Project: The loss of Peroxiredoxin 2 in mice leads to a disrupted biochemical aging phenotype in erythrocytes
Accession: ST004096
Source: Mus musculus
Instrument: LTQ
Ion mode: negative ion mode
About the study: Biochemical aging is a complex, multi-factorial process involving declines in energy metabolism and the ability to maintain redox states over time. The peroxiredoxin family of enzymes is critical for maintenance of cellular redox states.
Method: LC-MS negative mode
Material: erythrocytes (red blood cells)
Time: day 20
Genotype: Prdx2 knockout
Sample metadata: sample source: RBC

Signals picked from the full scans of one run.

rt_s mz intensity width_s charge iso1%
355 861.8 1.0e4 7 - -
355 780.0 9.5e3 10 - -
355 111.2 8.3e3 5 - -
355 689.8 6.7e3 11 - -
355 830.1 6.0e3 4 - -
355 676.9 5.7e3 11 - -
355 495.4 5.3e3 6 - -
355 840.4 4.9e3 5 - -
355 378.3 3.0e3 9 - -
355 583.7 2.8e3 2 - -
355 575.6 2.7e3 2 - -
355 776.7 1.0e4 7 - -
355 821.5 8.0e3 9 - -
355 413.2 6.6e3 5 - -
355 439.3 6.1e3 11 - -
355 709.4 6.0e3 4 - -
355 196.1 4.6e3 7 - -
355 438.4 4.5e3 3 - -
355 493.5 3.5e3 2 - -
355 273.2 3.4e3 7 - -
355 880.4 3.0e3 8 - -
355 390.3 2.8e3 5 - -
355 744.6 2.8e3 5 - -
355 629.4 2.0e3 5 - -
356 817.7 1.2e4 3 - -
356 846.4 9.1e3 11 - -
356 793.9 8.2e3 4 - -
356 341.3 7.7e3 6 - -
356 464.5 7.4e3 14 - -
356 448.5 6.4e3 5 - -
356 463.5 5.7e3 7 - -
356 217.2 5.6e3 5 - -
356 869.5 4.7e3 5 - -
356 326.5 4.4e3 7 - -
356 156.2 4.3e3 7 - -
356 544.1 3.6e3 5 - -
356 509.7 3.1e3 8 - -
356 324.5 3.1e3 3 - -
356 308.5 3.0e3 10 - -
356 505.9 7.4e3 8 - -
